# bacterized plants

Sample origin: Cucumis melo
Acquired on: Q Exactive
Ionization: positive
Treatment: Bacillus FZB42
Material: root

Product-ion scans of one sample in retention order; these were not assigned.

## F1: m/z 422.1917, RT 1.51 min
m/z (Th) | norm. int.
--- | ---
107.0492 | 100
108.0525 | 38
109.0548 | 12

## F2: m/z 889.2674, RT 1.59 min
m/z (Th) | norm. int.
--- | ---
383.0653 | 100
277.0230 | 47
295.0344 | 37
219.0175 | 25
441.1104 | 21
107.0492 | 20
193.0022 | 18
237.0283 | 12
487.1137 | 7
459.0827 | 5
875.5097 | 4
776.1507 | 4

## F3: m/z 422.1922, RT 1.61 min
m/z (Th) | norm. int.
--- | ---
107.0492 | 100
108.0525 | 37
109.0551 | 12

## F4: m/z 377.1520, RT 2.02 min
m/z (Th) | norm. int.
--- | ---
243.0879 | 100
151.0391 | 76
179.0703 | 43
137.0596 | 30
359.1490 | 23
147.0441 | 23
172.0871 | 15
119.0491 | 11
189.0912 | 6
216.0760 | 5
217.0852 | 4

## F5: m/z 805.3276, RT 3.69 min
m/z (Th) | norm. int.
--- | ---
219.0179 | 100
759.3264 | 90
237.0282 | 85
717.3173 | 79
745.3113 | 73
341.0904 | 35
699.3035 | 28
215.0586 | 27
415.1794 | 25
441.1970 | 22
537.2491 | 21
213.0434 | 16
459.2081 | 15
399.1831 | 13

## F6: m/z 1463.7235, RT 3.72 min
m/z (Th) | norm. int.
--- | ---
743.3616 | 100
683.3411 | 73
351.1416 | 15

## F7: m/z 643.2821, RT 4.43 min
m/z (Th) | norm. int.
--- | ---
597.2743 | 100
583.2583 | 53
213.0438 | 44
615.2847 | 35
601.2671 | 23
241.0741 | 19
283.0858 | 17
431.1726 | 16
215.0587 | 13
519.2313 | 11
195.0334 | 11
223.0648 | 10
197.0487 | 9
265.0745 | 9

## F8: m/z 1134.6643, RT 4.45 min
m/z (Th) | norm. int.
--- | ---
481.2943 | 100
499.3076 | 47
463.2846 | 29
139.0750 | 9
449.0139 | 6
257.9498 | 6
937.4825 | 6
161.0963 | 5

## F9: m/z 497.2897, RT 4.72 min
m/z (Th) | norm. int.
--- | ---
95.0492 | 100
111.0802 | 68
161.0961 | 66
97.0648 | 61
497.2860 | 59
479.2773 | 43
175.1121 | 33
149.0962 | 30
137.0962 | 28
165.0911 | 27
159.1170 | 26
455.2827 | 26
123.0805 | 24
105.0698 | 23

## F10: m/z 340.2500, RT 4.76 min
m/z (Th) | norm. int.
--- | ---
136.0619 | 100
137.0660 | 60
138.0689 | 7

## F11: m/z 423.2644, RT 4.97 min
m/z (Th) | norm. int.
--- | ---
423.2641 | 100
311.0545 | 22
354.1932 | 11
339.1699 | 9
247.1075 | 6
219.1124 | 5
287.1387 | 5
205.0970 | 3
286.1302 | 3
220.1216 | 2
311.1759 | 1
271.1083 | 1
241.0494 | 1
380.2113 | 1

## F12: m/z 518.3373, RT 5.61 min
m/z (Th) | norm. int.
--- | ---
375.1724 | 100
319.1096 | 43
431.2345 | 43
487.2972 | 27
263.0470 | 21
518.3423 | 8

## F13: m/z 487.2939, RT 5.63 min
m/z (Th) | norm. int.
--- | ---
375.1722 | 100
319.1094 | 60
263.0469 | 49
431.2347 | 19
245.0805 | 5

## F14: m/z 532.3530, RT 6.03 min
m/z (Th) | norm. int.
--- | ---
375.1720 | 100
319.1095 | 47
431.2271 | 43
375.2104 | 37
263.0466 | 33
532.3582 | 24
487.3384 | 24
319.1447 | 20
101.9886 | 5
85.9867 | 5

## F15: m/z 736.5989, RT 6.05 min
m/z (Th) | norm. int.
--- | ---
86.0966 | 100
245.1862 | 31
475.3926 | 17
447.3940 | 14
199.1805 | 10
227.1770 | 8
606.4809 | 6
493.4019 | 5
200.1646 | 5

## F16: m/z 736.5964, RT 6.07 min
m/z (Th) | norm. int.
--- | ---
86.0966 | 100
245.1864 | 47
475.3908 | 21
447.3958 | 14
227.1759 | 11
199.1804 | 10
606.4806 | 4

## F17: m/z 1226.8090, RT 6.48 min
m/z (Th) | norm. int.
--- | ---
237.1123 | 100
293.1747 | 38
209.1175 | 32
219.1747 | 24
181.0501 | 9
219.1021 | 5
191.1068 | 5
265.1794 | 5

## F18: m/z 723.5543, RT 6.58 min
m/z (Th) | norm. int.
--- | ---
165.0912 | 100
137.0598 | 23
277.1799 | 11
199.1119 | 9
81.0701 | 5
203.1070 | 5
705.5438 | 5
95.0856 | 4
217.1219 | 4

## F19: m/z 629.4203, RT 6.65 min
m/z (Th) | norm. int.
--- | ---
543.3838 | 100
215.1796 | 67
629.4162 | 55
611.4074 | 29
329.2113 | 17
257.1890 | 14
283.2060 | 9
255.2119 | 8
285.1853 | 8
515.3852 | 7
109.1012 | 7
243.1743 | 6
189.1279 | 6
301.2160 | 6

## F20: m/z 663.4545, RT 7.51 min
m/z (Th) | norm. int.
--- | ---
495.2663 | 100
439.2036 | 66
383.1409 | 43
551.3286 | 41
327.0785 | 28
607.3909 | 20

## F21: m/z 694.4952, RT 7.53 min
m/z (Th) | norm. int.
--- | ---
495.2659 | 100
439.2032 | 52
607.3917 | 52
551.3285 | 50
663.4554 | 34
383.1414 | 28
327.0785 | 13

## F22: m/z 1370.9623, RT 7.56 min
m/z (Th) | norm. int.
--- | ---
495.2663 | 100
551.3289 | 50
663.4547 | 44
439.2034 | 43
607.3909 | 37
383.1424 | 15
327.0787 | 5

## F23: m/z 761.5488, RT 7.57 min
m/z (Th) | norm. int.
--- | ---
761.5526 | 100
97.0760 | 22
99.0916 | 11
457.1898 | 6
123.0380 | 6
85.1024 | 6
306.3770 | 6
99.0552 | 6

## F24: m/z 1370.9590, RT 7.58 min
m/z (Th) | norm. int.
--- | ---
495.2663 | 100
439.2029 | 55
496.2701 | 48
664.4584 | 46
551.3288 | 46
663.4535 | 45
607.3919 | 44
552.3326 | 36
608.3946 | 28
383.1397 | 22
440.2063 | 19
327.0782 | 10
384.1445 | 9

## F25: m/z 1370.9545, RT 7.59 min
m/z (Th) | norm. int.
--- | ---
495.2664 | 100
663.4542 | 73
664.4583 | 61
496.2698 | 53
439.2050 | 48
607.3896 | 39
551.3271 | 39
608.3961 | 32
552.3296 | 31
440.2067 | 23
383.1406 | 22
327.0774 | 4
384.1445 | 4

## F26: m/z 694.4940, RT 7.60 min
m/z (Th) | norm. int.
--- | ---
495.2664 | 100
607.3922 | 51
439.2036 | 48
551.3292 | 47
663.4537 | 32
383.1411 | 30
327.0783 | 14

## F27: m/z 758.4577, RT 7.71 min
m/z (Th) | norm. int.
--- | ---
184.0734 | 100
120.9661 | 23
164.0083 | 23
617.4520 | 16
86.0965 | 9
124.9998 | 5
715.4298 | 5
595.4740 | 5
